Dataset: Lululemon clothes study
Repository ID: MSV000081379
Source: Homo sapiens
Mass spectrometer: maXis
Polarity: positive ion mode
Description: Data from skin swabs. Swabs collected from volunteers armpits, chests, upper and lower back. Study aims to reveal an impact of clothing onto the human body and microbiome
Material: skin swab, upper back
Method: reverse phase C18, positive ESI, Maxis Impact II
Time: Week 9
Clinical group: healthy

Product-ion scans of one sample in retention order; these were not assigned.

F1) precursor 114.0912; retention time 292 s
114.0920 <100>

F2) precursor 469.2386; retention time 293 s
469.2400 <100>
267.1126 <18>
467.2619 <16>
281.1310 <13>
245.1392 <10>
135.0804 <9>
225.1100 <8>
451.2643 <8>
207.0707 <8>
299.1447 <8>
209.1305 <8>
213.1499 <8>
281.1624 <8>
263.1638 <7>
409.0647 <7>
449.7301 <7>
156.0721 <7>
211.0848 <7>

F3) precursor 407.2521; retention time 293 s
407.2508 <100>
121.0400 <43>
389.2430 <43>
323.1540 <28>
319.1106 <24>
177.1264 <23>
263.0952 <22>
379.1811 <22>
179.1091 <21>
125.0965 <20>
343.2543 <20>
177.0946 <20>
109.0305 <19>
127.1144 <19>
161.1406 <19>
175.1494 <19>
333.1137 <19>
374.2298 <19>

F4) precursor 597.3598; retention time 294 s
597.3666 <100>
197.1342 <38>
595.3456 <35>
363.8091 <33>
575.2916 <29>
393.2384 <28>
318.1534 <26>
442.2065 <26>
595.2444 <26>
133.1041 <25>
237.1025 <24>
229.1092 <23>
305.1367 <23>
325.2085 <23>
579.3740 <23>
95.0515 <22>
227.1270 <22>
209.0845 <22>

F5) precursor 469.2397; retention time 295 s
469.2402 <100>
269.1072 <19>
124.0415 <18>
245.1425 <17>
336.2654 <17>
219.1343 <16>
267.1616 <16>
309.1785 <16>
369.1887 <16>
395.2473 <16>
163.1160 <15>
325.1082 <15>
109.0223 <15>
139.0815 <15>
203.1691 <15>
231.1576 <15>
282.1573 <15>
168.0876 <14>

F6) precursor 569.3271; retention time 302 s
569.3223 <100>
567.3042 <41>
125.0925 <30>
553.3404 <27>
327.1897 <27>
370.1795 <26>
160.1080 <25>
451.2890 <25>
501.3099 <25>
97.1017 <24>
367.2580 <24>
535.3258 <24>
219.1144 <23>
366.1483 <23>
137.0733 <22>
209.1387 <22>
515.3497 <22>
491.2437 <21>

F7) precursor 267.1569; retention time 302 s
267.1558 <100>
137.0967 <28>
243.0718 <24>
123.1445 <21>
245.0658 <21>
151.1209 <20>
135.0778 <18>
171.1086 <16>
173.1596 <16>
214.0430 <16>
133.1021 <15>
207.1763 <15>
225.1829 <13>
251.1903 <13>
187.1446 <13>

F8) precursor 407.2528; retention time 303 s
407.2501 <100>
389.2377 <29>
121.0395 <24>
405.2205 <23>
405.1927 <16>
171.0982 <15>
268.1286 <15>
181.1198 <14>
257.0442 <13>
115.0437 <12>
169.1112 <12>
125.0925 <12>
193.1253 <11>
297.0605 <11>
173.1308 <11>
390.2558 <11>
389.2788 <11>
263.0786 <10>

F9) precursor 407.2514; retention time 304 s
407.2556 <100>
215.1663 <20>
201.1498 <19>
348.2232 <17>
207.1421 <16>
389.2372 <15>
137.0968 <13>
207.0876 <13>
287.2036 <13>
121.0419 <12>
269.1569 <12>
295.1889 <12>
391.2501 <12>
115.0437 <12>
251.1179 <12>
307.2131 <12>
153.0908 <12>
172.1209 <12>

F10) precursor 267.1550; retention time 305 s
267.1570 <100>
169.1217 <20>
233.2146 <20>
251.1710 <20>
95.0475 <19>
248.1602 <18>
167.1076 <18>
181.1563 <18>
215.1459 <17>
249.1982 <17>
175.1044 <16>
238.0967 <16>
222.1393 <15>
238.7302 <14>
251.2022 <14>
185.1233 <13>
265.1371 <12>
189.1607 <11>

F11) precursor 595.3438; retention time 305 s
595.3461 <100>
593.3318 <28>
145.1034 <19>
153.0514 <18>
407.2416 <17>
355.1734 <17>
518.7781 <17>
592.3396 <17>
577.2748 <16>
579.3341 <16>
207.1391 <15>
334.1537 <15>
421.2140 <15>
135.0455 <15>
377.1729 <15>
423.2256 <15>
115.0416 <15>
173.1178 <15>

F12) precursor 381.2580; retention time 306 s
381.2614 <100>
193.1254 <28>
260.1379 <25>
125.0971 <20>
354.0522 <20>
175.1466 <20>
82.0887 <19>
230.0806 <18>
287.0789 <18>
348.2604 <16>
172.1367 <16>
363.2526 <16>
239.1889 <15>
273.1083 <15>
292.2169 <15>
170.1540 <14>
177.1209 <14>
379.2065 <14>

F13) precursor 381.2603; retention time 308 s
381.2612 <100>
363.2505 <22>
193.0778 <19>
253.1860 <19>
163.1463 <18>
257.1369 <18>
269.0360 <18>
287.1193 <18>
190.0986 <17>
299.0927 <17>
199.0736 <16>
209.1159 <16>
239.1334 <14>
245.0547 <14>
334.2010 <14>
344.2176 <14>
196.1844 <14>
233.1903 <14>

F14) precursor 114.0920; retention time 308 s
114.0924 <100>
114.2207 <11>

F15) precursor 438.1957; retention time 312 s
438.1980 <100>
133.1026 <92>
157.1013 <61>
435.7269 <61>
230.1444 <52>
153.0896 <51>
263.1729 <51>
348.7220 <51>
197.1174 <48>
351.1658 <48>
413.1552 <48>
109.1096 <46>
324.1465 <46>
394.3214 <46>
436.2342 <46>
173.1350 <44>
420.3266 <44>
435.2864 <44>

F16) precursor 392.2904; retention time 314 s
392.2926 <100>
156.0774 <68>
110.0741 <58>
109.0596 <52>
335.3033 <51>
374.1758 <49>
297.1674 <40>
105.0664 <38>
123.0409 <36>
175.1145 <36>
201.1529 <36>
157.0792 <34>
268.2700 <34>
291.2274 <34>
291.2554 <33>
349.1905 <32>
305.1714 <31>
357.2248 <31>

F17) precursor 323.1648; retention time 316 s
323.1642 <100>
176.0862 <46>
177.0894 <31>
321.2034 <27>
281.1142 <20>
159.0817 <19>
171.0827 <16>
175.1466 <16>
302.1347 <16>
151.0710 <15>
152.0798 <15>
229.1226 <13>
133.0605 <13>
105.0704 <12>
295.1691 <12>
139.0367 <12>
224.0848 <12>
230.1342 <12>

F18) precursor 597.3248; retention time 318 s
597.3276 <100>
595.3282 <54>
211.1393 <39>
594.3337 <37>
139.0741 <36>
351.2172 <34>
97.0636 <32>
374.2059 <30>
169.0931 <30>
514.2653 <30>
160.1357 <29>
507.7691 <29>
127.0737 <28>
294.2116 <28>
411.2619 <28>
95.0882 <27>
203.0919 <27>
335.2137 <27>

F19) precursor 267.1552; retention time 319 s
267.1570 <100>
126.0769 <39>
179.0504 <39>
249.1527 <32>
251.2254 <32>
251.1970 <31>
249.2218 <30>
167.1000 <29>
223.2033 <26>
165.0930 <20>

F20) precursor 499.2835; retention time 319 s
453.2475 <100>
499.2831 <82>
497.3096 <47>
163.1489 <40>
107.0846 <40>
189.1127 <28>
151.0795 <26>
212.0667 <24>
403.2090 <22>
455.3091 <22>
497.2712 <21>
155.1181 <20>
246.1379 <20>
451.4885 <19>
219.0220 <19>
245.1890 <19>
323.1323 <19>
341.1285 <19>

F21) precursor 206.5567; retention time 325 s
105.0340 <100>
197.0125 <56>
195.0476 <31>
163.1510 <29>
93.0715 <22>
204.0549 <21>
113.0973 <19>
179.0108 <19>
106.0379 <18>
161.9855 <13>
160.9859 <11>
150.1332 <9>

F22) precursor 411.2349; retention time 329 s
391.1472 <100>
409.7309 <57>
409.2142 <53>
401.7343 <46>
93.0755 <41>
160.0879 <40>
247.1666 <40>
245.1326 <38>
253.1891 <38>
267.1219 <38>
211.0974 <37>
235.1192 <37>
409.1426 <37>
135.1149 <36>
215.1370 <34>
252.1318 <34>
355.1208 <34>
216.2572 <33>

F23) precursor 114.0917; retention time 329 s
114.0918 <100>

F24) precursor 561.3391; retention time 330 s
561.3420 <100>
559.3283 <33>
227.1285 <25>
245.1359 <24>
519.3038 <24>
291.1927 <22>
337.1049 <21>
467.1078 <20>
177.1604 <20>
193.0587 <19>
541.3460 <19>
95.0823 <18>
279.1239 <18>
282.1833 <18>
303.1620 <18>
329.2213 <18>
453.2921 <18>
324.1097 <18>

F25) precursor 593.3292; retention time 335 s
593.3358 <100>
275.1271 <51>
591.3460 <36>
377.2032 <36>
575.3374 <35>
305.2057 <34>
397.2404 <30>
163.1131 <25>
85.0671 <24>
159.1243 <24>
372.1670 <24>
339.1961 <24>
353.2039 <24>
176.1098 <23>
311.1488 <22>
351.2023 <22>
587.6849 <22>
223.1445 <22>

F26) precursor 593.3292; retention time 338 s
593.3368 <100>
275.1261 <99>
591.2858 <49>
265.1499 <33>
312.1649 <33>
139.1164 <31>
220.0929 <28>
352.2032 <28>
377.1915 <28>
379.1843 <27>
497.2872 <27>
141.0870 <25>
247.0257 <25>
284.0969 <25>
295.1346 <25>
161.0544 <24>
403.2473 <24>
181.1267 <23>

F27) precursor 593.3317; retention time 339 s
275.1245 <100>
593.3230 <66>
575.3110 <37>
177.0862 <28>
264.1681 <28>
279.1273 <28>
319.1606 <28>
123.0467 <27>
109.0635 <26>
278.0901 <26>
293.1092 <26>
493.3290 <26>
92.0580 <26>
335.1552 <25>
377.1736 <25>
436.1872 <25>
86.0692 <24>
338.1038 <24>

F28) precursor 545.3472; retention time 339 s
429.2545 <100>
137.1013 <87>
251.1586 <79>
404.7853 <77>
543.3701 <74>
95.0862 <72>
190.1258 <72>
223.1523 <70>
409.3376 <70>
231.1751 <68>
277.1776 <68>
383.2122 <68>
275.1457 <66>
405.6913 <66>
143.0380 <64>
189.1276 <64>
233.1535 <64>
245.0950 <64>

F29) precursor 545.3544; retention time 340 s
545.3589 <100>
543.3355 <24>
543.2936 <17>
196.1171 <12>
359.2528 <12>
379.2109 <12>
191.1568 <12>
167.1047 <11>
386.9596 <11>
265.1398 <11>
485.3287 <11>
181.1027 <11>
247.0598 <11>
264.2455 <11>
171.1041 <10>
197.1336 <10>
119.0856 <10>
205.1231 <10>

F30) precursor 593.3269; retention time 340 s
275.1252 <100>
593.3313 <73>
276.1249 <43>
161.1351 <37>
339.2360 <32>
244.1604 <30>
275.1502 <29>
278.1331 <28>
161.0870 <28>
247.0942 <28>
575.3094 <28>
591.3406 <28>
107.0492 <27>
188.1182 <27>
591.3754 <27>
132.1015 <26>
334.1676 <26>
247.2007 <25>
